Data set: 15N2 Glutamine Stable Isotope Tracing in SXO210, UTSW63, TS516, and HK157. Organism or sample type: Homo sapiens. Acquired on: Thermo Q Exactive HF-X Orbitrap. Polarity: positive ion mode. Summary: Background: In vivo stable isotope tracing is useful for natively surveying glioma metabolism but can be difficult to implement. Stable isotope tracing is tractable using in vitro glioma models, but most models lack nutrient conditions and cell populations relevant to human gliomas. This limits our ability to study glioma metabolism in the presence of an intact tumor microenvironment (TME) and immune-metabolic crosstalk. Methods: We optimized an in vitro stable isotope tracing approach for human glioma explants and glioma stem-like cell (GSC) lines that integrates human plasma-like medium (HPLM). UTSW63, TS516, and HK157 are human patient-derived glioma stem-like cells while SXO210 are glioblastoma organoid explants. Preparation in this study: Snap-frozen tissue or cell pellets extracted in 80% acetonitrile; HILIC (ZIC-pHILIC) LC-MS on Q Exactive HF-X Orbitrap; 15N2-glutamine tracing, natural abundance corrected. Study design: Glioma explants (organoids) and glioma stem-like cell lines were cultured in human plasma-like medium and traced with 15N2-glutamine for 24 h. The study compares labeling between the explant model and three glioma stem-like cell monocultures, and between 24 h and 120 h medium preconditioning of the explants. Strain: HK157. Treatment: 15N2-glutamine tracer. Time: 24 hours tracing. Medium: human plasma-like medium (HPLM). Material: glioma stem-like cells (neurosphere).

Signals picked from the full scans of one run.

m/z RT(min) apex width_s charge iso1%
376.258 1.10 2.3e6 8 - -
211.168 1.10 1.0e6 6 1 13
193.158 1.10 9.9e5 10 - -
393.284 1.10 7.6e5 7 - -
118.065 1.10 5.6e5 9 - -
256.226 1.10 5.0e5 9 - -
753.559 1.10 4.4e5 9 - -
824.650 1.10 4.3e5 8 - -
701.556 1.10 4.2e5 14 - -
751.544 1.10 3.4e5 14 - -
242.210 1.10 3.0e5 10 - -
716.934 1.10 3.0e5 8 - -
694.419 1.10 2.8e5 13 - -
743.575 1.10 2.6e5 9 - -
228.195 1.12 1.7e7 6 - -
837.529 1.12 4.2e6 6 1 44
356.351 1.12 2.8e5 16 - -
704.576 1.13 3.3e6 16 1 18
95.085 1.13 1.7e6 3 - -
130.159 1.13 1.5e6 6 - -
679.435 1.13 1.1e6 6 1 48
158.153 1.13 1.0e6 6 - -
214.179 1.13 7.6e5 14 - -
842.588 1.13 3.3e5 20 - -
358.367 1.13 3.3e5 15 1 27
224.848 1.13 2.7e5 22 - -
527.660 1.13 2.7e5 8 - -
428.372 1.15 5.6e5 20 - -
330.335 1.15 3.4e5 25 - -
675.541 1.21 4.8e5 20 - -
86.096 1.21 3.1e5 16 - -
200.164 1.21 2.8e5 7 - -
426.356 1.23 1.1e6 22 1 28
171.148 1.23 5.9e5 74 1 10
237.169 1.27 3.5e5 9 - -
520.331 1.27 2.9e5 25 - -
172.132 1.29 4.1e5 10 - -
290.268 1.31 1.0e7 24 1 10
122.096 1.31 7.6e5 10 - -
400.340 1.31 5.9e5 36 - -
476.305 1.31 4.0e5 22 1 27
368.424 1.31 3.6e5 25 1 29
432.278 1.33 6.5e5 15 - -
360.362 1.38 1.2e7 32 1 21
344.227 1.38 9.8e5 15 - -
388.253 1.38 7.4e5 17 1 17
398.325 1.38 4.6e5 36 1 24
198.127 1.40 3.4e5 23 1 16
84.081 1.42 5.4e5 7 - -
300.200 1.44 7.9e5 14 - -
83.060 1.46 1.4e6 6 - -
141.113 1.48 1.4e6 20 - -
443.231 1.48 1.2e6 48 1 28
283.174 1.48 8.7e5 12 1 10
327.200 1.48 3.7e5 15 1 22
332.319 1.48 3.0e5 17 - -
186.112 1.48 2.6e5 9 - -
230.247 1.50 4.5e5 28 1 16
100.075 1.50 2.8e5 9 - -
114.091 1.52 4.5e6 5 - -
332.342 1.52 2.6e5 33 - -
239.148 1.56 2.3e6 9 1 7
256.174 1.56 5.7e5 10 - -
170.128 1.56 3.1e5 38 - -
332.330 1.60 4.3e7 41 1 24
114.091 1.60 1.9e7 8 1 3
274.273 1.60 2.6e6 36 1 13
83.060 1.60 2.0e6 14 - -
141.113 1.60 1.7e6 9 1 6
240.268 1.60 4.3e5 28 1 14
331.258 1.60 3.5e5 25 1 17
254.211 1.60 3.4e5 17 1 20
372.309 1.60 2.7e5 38 - -
75.055 1.63 3.9e6 8 - -
172.096 1.63 5.9e5 9 1 12
195.122 1.65 3.8e6 8 1 6
217.104 1.65 4.7e5 9 - -
171.112 1.65 3.5e5 38 - -
269.017 1.65 3.3e5 21 - -
212.149 1.65 2.9e5 8 - -
332.320 1.67 2.7e5 24 - -
357.087 1.69 2.7e5 8 - -
118.086 1.71 6.9e5 31 - -
138.091 1.71 3.7e5 9 - -
373.060 1.71 2.7e5 9 - -
160.042 1.73 1.3e6 10 1 4
335.105 1.73 7.0e5 10 1 16
176.070 1.73 6.8e5 10 1 11
75.055 1.75 4.2e6 7 - -
98.984 1.77 2.7e5 8 - -
305.302 1.79 2.6e6 40 - -
88.075 1.79 1.6e6 43 - -
331.204 1.79 7.2e5 14 1 17
112.112 1.81 8.1e5 61 - -
180.174 1.86 3.9e5 5 - -
343.294 1.86 3.0e5 28 1 22
304.299 1.88 1.6e7 44 - -
141.113 1.88 2.0e6 28 - -
151.096 1.88 9.4e5 6 1 6
173.078 1.88 5.5e5 7 - -
